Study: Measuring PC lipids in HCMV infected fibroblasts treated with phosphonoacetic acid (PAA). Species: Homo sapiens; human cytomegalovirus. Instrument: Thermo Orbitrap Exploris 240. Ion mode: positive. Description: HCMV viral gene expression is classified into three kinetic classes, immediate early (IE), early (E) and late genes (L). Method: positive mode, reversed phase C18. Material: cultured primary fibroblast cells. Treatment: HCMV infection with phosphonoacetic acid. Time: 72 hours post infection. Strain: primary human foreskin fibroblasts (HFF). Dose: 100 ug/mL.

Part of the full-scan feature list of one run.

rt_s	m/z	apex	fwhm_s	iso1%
727	838.838	7.4e4	10	-
728	984.894	5.6e5	19	67
728	942.848	4.8e5	11	63
728	829.725	3.2e5	6	72
728	957.867	2.0e5	13	-
728	845.699	1.7e5	5	-
728	213.204	8.3e4	8	-
728	1006.879	6.5e4	7	-
728	707.491	6.5e4	8	-
728	223.180	6.1e4	9	-
729	443.219	8.4e4	8	-
729	705.420	6.4e4	9	-
729	280.097	6.3e4	8	-
730	566.888	2.6e5	36	-
730	626.282	9.5e4	27	-
730	938.817	9.0e4	9	-
731	762.712	5.9e5	7	61
731	888.801	5.1e5	8	46
731	1087.867	1.7e5	6	56
731	294.939	1.7e5	15	-
731	423.326	8.9e4	14	-
731	640.662	8.2e4	7	-
732	697.589	6.7e5	6	58
732	680.634	3.1e5	5	-
732	713.563	2.6e5	5	-
732	520.399	1.6e5	9	-
732	311.235	1.3e5	4	-
732	724.534	1.0e5	6	-
733	871.715	5.3e5	6	79
733	727.715	3.2e5	5	-
733	1322.175	3.0e5	3	-
733	1037.850	2.9e5	5	85
733	681.637	2.6e5	5	-
733	394.293	2.1e5	28	-
733	1246.018	2.1e5	5	-
733	1020.895	1.3e5	12	-
733	526.431	1.3e5	24	-
733	444.405	9.0e4	32	-
733	453.367	8.1e4	41	-
734	1250.175	6.3e5	4	63
734	1897.744	5.7e5	4	76
734	698.681	4.7e5	5	51
734	712.696	4.6e5	3	45
734	663.547	3.2e5	5	-
734	680.703	1.4e5	9	-
734	983.881	1.1e5	5	-
735	788.727	6.2e5	4	-
735	774.712	5.9e5	5	53
735	802.743	5.8e5	6	-
735	803.746	5.4e5	6	-
735	905.756	2.4e5	17	-
735	447.347	1.4e5	12	-
736	739.578	2.1e5	4	-
737	1722.465	4.9e5	5	79
737	532.436	2.8e5	15	-
738	897.731	6.9e5	8	60
738	950.817	6.1e5	19	68
738	955.772	2.1e5	9	-
738	282.222	2.1e5	11	-
738	352.897	2.0e5	20	-
738	481.398	1.8e5	58	-
738	778.590	1.8e5	20	-
738	686.201	1.7e5	67	-
738	201.204	1.4e5	21	-
738	1302.208	6.5e5	5	-
738	430.914	5.7e5	434	-
738	243.211	5.5e5	4	-
738	287.273	5.2e5	4	-
738	651.607	5.0e5	4	63
738	261.148	3.8e5	18	-
738	652.671	3.7e5	137	59
738	279.093	3.3e5	13	-
738	257.226	2.8e5	8	-
738	415.272	2.5e5	250	-
738	1533.360	2.4e5	5	-
738	367.376	2.2e5	22	-
738	203.179	1.9e5	8	-
738	1034.911	1.8e5	14	-
738	694.718	1.7e5	23	-
739	798.587	6.5e5	14	52
739	838.785	3.1e5	5	59
739	931.772	3.1e5	13	-
739	259.242	2.9e5	6	-
739	667.690	2.8e5	39	-
739	682.650	2.7e5	5	-
739	458.420	1.8e5	23	-
740	996.895	4.6e5	9	-
740	578.442	1.6e5	12	-
741	748.696	2.3e5	4	-
741	976.832	2.2e5	9	-
741	590.478	1.3e5	4	-
741	564.426	1.1e5	26	-
741	230.211	7.1e4	13	-
742	923.747	3.3e5	7	-
742	639.659	2.9e5	49	-
742	932.775	1.4e5	12	-
742	661.588	1.4e5	4	-
743	968.864	6.6e5	8	52
743	786.712	4.5e5	6	-
743	982.879	3.7e5	6	55
743	997.899	2.9e5	13	-
743	800.727	2.7e5	5	72
743	749.620	2.6e5	5	-
743	788.721	1.1e5	5	-
743	957.788	1.0e5	8	-
744	1010.910	5.9e5	13	73
744	828.759	3.1e5	6	71
744	814.743	1.9e5	6	60
744	577.421	1.1e5	20	-
744	217.107	8.4e4	12	-
745	864.801	6.6e5	8	68
745	906.849	2.8e5	7	63
745	1036.927	2.4e5	9	79
745	949.895	2.4e5	14	-
745	1022.910	2.3e5	8	54
745	362.926	1.6e5	9	-
746	952.832	5.5e5	13	84
746	721.660	3.4e5	6	-
746	715.579	2.6e5	6	62
746	383.367	1.3e5	9	-
746	300.072	1.0e5	13	-
746	973.762	8.8e4	7	-
747	994.879	2.9e5	14	63
747	833.241	1.9e5	71	-
747	1089.883	1.5e5	6	93
747	940.832	1.5e5	10	-
747	838.837	9.6e4	9	-
747	726.502	8.8e4	12	-
747	872.650	8.6e4	9	-
747	556.255	6.4e4	13	-
747	306.290	6.1e4	9	-
748	882.791	1.5e5	7	-
748	834.791	8.1e4	5	-
749	890.817	6.4e5	9	62
749	907.260	1.3e5	33	77
749	906.260	1.2e5	35	-
749	895.772	1.1e5	4	-
749	562.402	8.2e4	13	-
750	1795.483	2.2e5	5	169
750	1823.495	2.0e5	4	-
750	1825.494	1.7e5	4	-
750	979.851	1.4e5	15	55
750	941.836	1.1e5	11	-
751	770.681	5.1e5	5	55
751	975.913	1.9e5	9	44
751	826.743	1.5e5	4	-
751	226.199	1.2e5	15	-
751	908.807	9.7e4	6	-
751	624.847	7.0e4	11	-
751	558.451	6.8e4	7	-
752	687.605	2.8e5	8	48
752	812.727	2.5e5	5	37
752	694.718	1.7e5	8	-
752	854.775	1.4e5	5	-
752	840.759	9.7e4	5	-
753	922.876	6.6e5	11	82
753	908.864	6.0e5	6	58
753	682.649	4.2e5	5	51
753	857.757	2.9e5	5	72
753	766.740	2.1e5	12	76
753	978.848	1.7e5	17	-
753	453.478	6.3e4	11	-
754	998.910	2.9e5	18	64
754	753.568	9.2e4	13	-
755	725.620	6.8e5	5	55
755	790.743	6.6e5	5	55
755	970.879	4.4e5	15	59
755	1012.926	4.3e5	16	83
755	916.832	3.0e5	12	66
755	741.595	1.9e5	6	-
755	933.788	1.4e5	16	72
755	1115.899	1.0e5	4	-
755	318.244	9.6e4	16	-
756	431.238	1.3e5	9	-
756	556.442	7.4e4	8	-
757	489.313	1.1e5	36	-
757	712.486	9.6e4	12	-
757	497.381	7.1e4	31	-
757	760.822	6.4e4	12	-
758	883.772	6.6e5	6	49
758	899.746	3.0e5	6	69
758	311.235	1.3e5	19	-
758	550.410	1.0e5	22	-
758	467.493	7.4e4	24	-
758	691.405	7.3e4	7	-
759	202.180	1.9e5	48	-
760	592.457	8.7e4	22	-
760	211.194	7.7e4	23	-
760	624.847	6.3e4	8	-
761	1038.942	3.2e5	7	79
761	996.895	3.0e5	10	63
761	444.405	8.7e4	24	-
761	949.763	7.5e4	10	-
761	685.436	7.3e4	18	-
761	531.462	6.6e4	9	-
762	1870.503	3.0e5	5	93
762	830.774	2.9e5	8	70
762	802.743	2.7e5	7	66
762	1024.927	2.5e5	7	51
762	751.636	2.4e5	5	-
